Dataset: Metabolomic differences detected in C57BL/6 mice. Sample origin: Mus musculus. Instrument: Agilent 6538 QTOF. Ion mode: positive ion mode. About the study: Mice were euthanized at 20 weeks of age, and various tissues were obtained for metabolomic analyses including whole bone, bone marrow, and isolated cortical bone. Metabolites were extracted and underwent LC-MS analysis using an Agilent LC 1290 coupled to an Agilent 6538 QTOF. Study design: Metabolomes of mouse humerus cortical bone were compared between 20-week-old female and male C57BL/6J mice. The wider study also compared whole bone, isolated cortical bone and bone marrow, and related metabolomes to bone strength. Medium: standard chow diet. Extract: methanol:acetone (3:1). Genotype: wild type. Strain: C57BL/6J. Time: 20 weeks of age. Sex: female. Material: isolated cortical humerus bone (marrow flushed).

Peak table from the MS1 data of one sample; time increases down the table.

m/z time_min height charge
981.514 5.84 1.5e3 -
280.014 5.84 1.4e3 -
493.105 5.86 4.5e3 1
266.051 5.86 2.1e3 -
393.081 5.86 2.1e3 -
509.072 5.86 1.7e3 -
325.990 5.86 1.4e3 -
844.867 5.86 1.2e3 -
240.241 5.86 1.2e3 -
771.942 5.86 1.2e3 -
878.557 5.89 3.8e3 1
288.032 5.89 3.6e3 -
111.943 5.89 2.1e3 -
921.278 5.89 1.5e3 -
603.532 5.89 1.5e3 -
901.534 5.89 1.4e3 -
533.278 5.89 1.3e3 -
811.928 5.89 1.3e3 -
738.181 5.89 1.3e3 -
886.543 5.89 1.3e3 -
654.032 5.89 1.2e3 -
113.105 5.89 1.2e3 -
140.903 5.89 1.2e3 -
377.085 5.89 1.1e3 -
569.052 5.91 4.3e3 1
507.073 5.91 4.3e3 -
668.997 5.91 4.0e3 -
670.995 5.91 3.6e3 1
440.308 5.91 3.5e3 -
696.016 5.91 3.2e3 1
567.037 5.91 2.0e3 -
1025.210 5.91 2.0e3 1
726.952 5.91 1.9e3 -
684.968 5.91 1.9e3 -
682.948 5.91 1.7e3 -
622.995 5.91 1.7e3 -
813.931 5.91 1.6e3 -
325.984 5.91 1.6e3 -
786.904 5.91 1.6e3 -
686.971 5.91 1.4e3 -
899.298 5.91 1.1e3 -
876.537 5.91 1.1e3 -
580.097 5.93 6.4e3 1
593.094 5.93 4.7e3 1
574.240 5.93 4.5e3 1
565.035 5.93 4.2e3 -
592.086 5.93 2.3e3 -
673.033 5.93 2.1e3 -
957.228 5.93 2.1e3 1
629.008 5.93 2.0e3 -
983.228 5.93 1.5e3 -
468.183 5.93 1.5e3 -
640.055 5.93 1.4e3 -
730.952 5.93 1.4e3 -
755.976 5.93 1.3e3 -
1083.170 5.93 1.1e3 -
967.256 5.96 6.5e3 1
615.078 5.96 4.8e3 -
638.059 5.96 4.7e3 -
246.529 5.96 4.4e3 -
254.039 5.96 3.5e3 -
627.012 5.96 2.8e3 -
624.993 5.96 2.4e3 -
728.950 5.96 2.2e3 -
258.817 5.96 1.8e3 -
433.149 5.96 1.8e3 -
479.119 5.96 1.7e3 -
753.969 5.96 1.7e3 -
563.110 5.96 1.7e3 -
596.070 5.96 1.6e3 -
680.950 5.96 1.4e3 -
1052.230 5.96 1.2e3 -
1395.434 5.96 1.2e3 -
854.557 5.98 4.4e3 1
451.278 5.98 3.7e3 -
473.261 5.98 3.6e3 -
387.188 5.98 3.1e3 -
597.226 5.98 1.7e3 -
961.246 5.98 1.7e3 -
256.261 5.98 1.5e3 -
979.210 5.98 1.3e3 -
852.538 6.00 4.5e3 1
818.591 6.00 3.5e3 -
116.102 6.00 2.8e3 -
254.044 6.00 2.4e3 -
255.038 6.00 2.1e3 -
914.530 6.00 1.9e3 -
614.060 6.00 1.8e3 -
247.529 6.00 1.7e3 -
228.002 6.00 1.6e3 -
158.066 6.00 1.5e3 -
154.899 6.00 1.2e3 -
886.499 6.02 3.3e3 -
948.491 6.02 1.8e3 1
913.519 6.02 1.6e3 -
845.519 6.02 1.6e3 -
1256.706 6.02 1.4e3 -
792.582 6.05 6.4e3 1
796.611 6.05 6.1e3 1
862.498 6.05 3.1e3 1
844.528 6.05 2.8e3 -
889.513 6.05 1.9e3 -
890.531 6.05 1.9e3 1
944.469 6.05 1.4e3 1
947.476 6.05 1.3e3 -
920.454 6.05 1.3e3 -
528.318 6.05 1.1e3 -
740.905 6.05 1.1e3 -
513.799 6.07 6.1e3 2
527.815 6.07 3.6e3 -
524.767 6.07 3.4e3 -
1009.564 6.07 2.7e3 1
791.564 6.07 2.4e3 -
848.556 6.07 1.3e3 -
153.116 6.09 1.6e3 -
924.484 6.09 1.4e3 1
893.548 6.09 1.3e3 -
338.337 6.09 1.2e3 -
504.336 6.11 3.0e3 -
506.353 6.11 3.0e3 1
866.524 6.11 2.6e3 -
337.161 6.11 2.5e3 -
778.526 6.11 2.4e3 -
867.531 6.11 2.4e3 1
865.512 6.11 2.2e3 -
182.958 6.11 2.0e3 -
846.543 6.11 1.3e3 -
840.516 6.14 5.6e3 1
900.480 6.14 2.6e3 -
339.176 6.14 2.4e3 -
407.744 6.14 2.4e3 -
898.466 6.14 2.2e3 -
896.453 6.14 1.8e3 -
860.522 6.14 1.7e3 -
884.517 6.14 1.4e3 -
213.139 6.14 1.3e3 -
850.535 6.14 1.3e3 -
883.514 6.14 1.2e3 -
914.446 6.14 1.2e3 -
1254.686 6.14 1.1e3 -
766.560 6.16 5.5e3 1
740.545 6.16 1.7e3 -
874.462 6.16 1.7e3 -
958.437 6.16 1.4e3 -
858.512 6.16 1.4e3 -
887.551 6.16 1.3e3 -
851.540 6.16 1.2e3 -
395.215 6.18 4.2e3 -
730.529 6.18 3.6e3 -
719.563 6.18 3.0e3 -
800.562 6.18 2.8e3 -
313.159 6.18 2.6e3 -
876.500 6.18 2.5e3 1
872.457 6.18 2.5e3 -
899.477 6.18 2.2e3 -
305.148 6.18 2.2e3 -
822.546 6.18 2.0e3 -
397.209 6.18 1.5e3 -
109.081 6.18 1.3e3 -
862.537 6.18 1.2e3 -
836.529 6.21 2.6e3 1
464.345 6.21 2.3e3 -
198.121 6.21 2.2e3 -
570.272 6.21 2.2e3 -
389.751 6.21 1.8e3 -
315.156 6.21 1.4e3 -
242.039 6.21 1.3e3 -
728.509 6.23 4.4e3 1
774.553 6.23 3.8e3 -
789.540 6.23 2.9e3 -
388.749 6.23 2.6e3 -
693.550 6.23 1.9e3 -
189.134 6.23 1.3e3 -
199.985 6.23 1.2e3 -
374.732 6.23 1.2e3 -
113.068 6.25 3.1e3 -
156.135 6.25 2.7e3 -
175.150 6.25 2.3e3 -
116.106 6.25 2.2e3 -
151.126 6.25 2.1e3 -
135.102 6.25 1.4e3 -
546.279 6.27 5.8e3 2
220.059 6.27 4.9e3 -
535.811 6.27 4.6e3 2
300.090 6.27 3.3e3 -
278.109 6.27 2.4e3 -
812.533 6.27 1.9e3 -
256.255 6.27 1.6e3 -
384.687 6.27 1.4e3 -
856.562 6.27 1.2e3 -
790.547 6.30 2.7e3 1
549.828 6.30 2.1e3 -
222.885 6.30 1.9e3 -
1053.590 6.30 1.1e3 -
220.064 6.32 4.4e3 -
305.154 6.32 2.6e3 -
316.776 6.32 1.8e3 -
814.546 6.32 1.7e3 -
526.306 6.34 5.3e3 1
548.288 6.34 2.5e3 -
853.573 6.34 2.4e3 1
112.891 6.34 1.7e3 -
875.560 6.34 1.1e3 -
258.817 6.36 2.5e3 -
524.289 6.36 1.2e3 -
159.073 6.39 2.8e3 -
282.277 6.39 1.2e3 -
296.289 6.39 1.1e3 -
158.070 6.41 1.9e3 -
1521.956 6.41 1.3e3 -
215.119 6.41 1.2e3 -
169.168 6.41 1.1e3 -
297.164 6.43 1.1e3 -
1221.974 6.45 1.5e3 -
548.109 6.45 1.3e3 -
254.244 6.45 1.2e3 -
326.732 6.45 1.1e3 -
125.964 6.48 2.4e3 -
289.155 6.48 2.0e3 -
568.289 6.50 5.2e3 -
571.843 6.50 2.1e3 2
116.970 6.50 2.0e3 -
191.033 6.50 2.0e3 -
650.435 6.50 1.7e3 -
321.042 6.50 1.7e3 -
557.825 6.52 5.9e3 2
142.945 6.52 5.6e3 -
230.092 6.52 5.0e3 -
161.106 6.52 1.7e3 -
133.072 6.52 1.7e3 -
143.953 6.52 1.4e3 -
149.021 6.55 2.3e3 -
198.125 6.55 2.3e3 -
252.075 6.55 2.2e3 -
299.061 6.55 1.2e3 -
398.839 6.57 3.9e3 -
895.627 6.57 1.7e3 -
385.328 6.59 6.2e3 2
139.100 6.59 6.0e3 -
801.674 6.59 5.7e3 1
436.304 6.59 5.6e3 2
399.339 6.59 4.3e3 -
245.133 6.59 2.4e3 -
823.654 6.59 1.8e3 -
423.290 6.59 1.7e3 -
894.621 6.59 1.7e3 -
422.296 6.59 1.7e3 -
156.896 6.59 1.4e3 -
903.641 6.59 1.3e3 -
920.633 6.59 1.2e3 -
891.595 6.59 1.1e3 -
851.631 6.59 1.1e3 -
120.907 6.61 6.1e3 -
210.013 6.61 5.0e3 -
434.294 6.61 4.2e3 -
785.646 6.61 2.3e3 -
433.294 6.61 1.7e3 -
773.643 6.61 1.5e3 -
146.014 6.61 1.4e3 -
951.569 6.61 1.2e3 -
186.907 6.61 1.1e3 -
262.129 6.61 1.1e3 -
760.630 6.64 5.5e3 -
727.561 6.64 4.1e3 1
109.081 6.64 1.2e3 -
357.800 6.66 1.9e3 -
394.261 6.66 1.6e3 -
623.308 6.66 1.5e3 -
676.411 6.66 1.2e3 -
357.294 6.68 3.9e3 -
344.158 6.68 2.6e3 -
314.779 6.68 2.2e3 -
127.959 6.68 1.7e3 -
381.746 6.68 1.5e3 -
678.430 6.68 1.1e3 -
264.262 6.70 6.3e3 -
370.241 6.70 4.7e3 2
358.136 6.70 4.5e3 -
400.758 6.70 4.2e3 2
810.522 6.70 2.9e3 -
793.532 6.70 2.2e3 -
167.152 6.70 2.0e3 -
622.396 6.70 2.0e3 -
372.238 6.70 2.0e3 -
845.504 6.70 1.7e3 -
300.169 6.70 1.6e3 -
127.971 6.70 1.4e3 -
447.327 6.70 1.2e3 -
166.133 6.73 5.2e3 -
379.243 6.73 4.3e3 2
590.302 6.73 4.1e3 -
579.838 6.73 4.1e3 -
701.551 6.73 2.7e3 1
279.072 6.73 2.6e3 -
293.053 6.73 2.4e3 -
396.093 6.73 2.0e3 -
795.463 6.73 1.8e3 -
401.755 6.73 1.8e3 -
837.676 6.73 1.7e3 -
216.918 6.73 1.6e3 -
112.046 6.73 1.6e3 -
395.872 6.73 1.5e3 -
217.097 6.75 5.0e3 -
104.954 6.75 3.2e3 -
221.030 6.75 2.7e3 -
198.121 6.75 2.7e3 -
429.235 6.75 1.4e3 -
264.109 6.75 1.2e3 -
278.074 6.77 6.2e3 -
719.563 6.77 3.2e3 -
608.386 6.77 3.1e3 -
116.106 6.77 2.9e3 -
298.076 6.77 2.5e3 -
245.095 6.77 1.5e3 -
324.072 6.77 1.4e3 -
308.096 6.80 6.7e3 -
276.094 6.80 5.7e3 -
594.365 6.80 2.9e3 -
200.079 6.80 2.8e3 -
195.929 6.82 4.7e3 -
580.348 6.82 3.9e3 1
636.382 6.82 1.7e3 -
602.336 6.82 1.6e3 -
143.953 6.82 1.5e3 -
1221.978 6.82 1.1e3 -
112.950 6.84 2.1e3 -
252.876 6.84 1.6e3 -
136.927 6.84 1.4e3 -
203.145 6.86 2.4e3 -
182.958 6.86 2.4e3 -
292.797 6.86 1.5e3 -
480.338 6.89 6.6e3 1
141.933 6.89 3.2e3 -
138.969 6.89 1.3e3 -
589.305 6.89 1.2e3 -
495.123 6.89 1.1e3 -
606.294 6.91 3.3e3 -
116.947 6.91 1.5e3 -
675.290 6.91 1.5e3 -
531.240 6.91 1.4e3 -
389.243 6.91 1.1e3 -
240.095 6.93 4.1e3 -
601.850 6.93 4.0e3 2
572.367 6.93 1.8e3 -
658.299 6.93 1.6e3 -
311.628 6.93 1.5e3 -
132.099 6.93 1.2e3 -
362.109 6.95 4.2e3 -
612.321 6.95 2.3e3 -
410.551 6.95 2.2e3 3
267.261 6.95 2.2e3 -
631.321 6.95 2.0e3 -
562.318 6.98 5.5e3 -
560.300 6.98 2.4e3 -
108.910 6.98 1.3e3 -
285.276 6.98 1.1e3 -
510.352 7.00 4.8e3 -
140.540 7.00 1.9e3 -
280.073 7.00 1.8e3 -
532.331 7.00 1.6e3 -
138.965 7.00 1.4e3 -
586.304 7.02 5.3e3 -
603.292 7.02 4.4e3 -
316.021 7.02 3.8e3 -
596.257 7.02 3.4e3 -
239.234 7.02 3.3e3 -
275.626 7.02 2.4e3 -
638.270 7.02 2.3e3 -
237.987 7.02 1.8e3 -
564.308 7.02 1.6e3 -
240.235 7.02 1.6e3 -
109.099 7.02 1.6e3 -
611.314 7.02 1.5e3 -
459.241 7.05 3.3e3 -
576.275 7.05 3.0e3 -
154.899 7.05 2.5e3 -
598.263 7.05 2.4e3 -
600.264 7.05 1.8e3 -
127.971 7.05 1.7e3 -
143.958 7.05 1.3e3 -
654.290 7.05 1.3e3 -
129.933 7.05 1.2e3 -
494.319 7.07 5.5e3 1
516.301 7.07 3.5e3 -
115.960 7.09 5.1e3 -
177.918 7.09 2.2e3 -
530.351 7.11 6.4e3 -
128.960 7.11 5.2e3 -
188.876 7.11 2.3e3 -
190.875 7.11 1.6e3 -
703.560 7.11 1.5e3 -
141.134 7.11 1.1e3 -
490.283 7.11 1.1e3 -
118.907 7.14 6.2e3 -
425.224 7.14 4.5e3 -
623.864 7.14 3.5e3 2
468.303 7.14 3.4e3 -
506.353 7.14 3.4e3 -
158.959 7.14 1.7e3 -
526.306 7.14 1.3e3 -
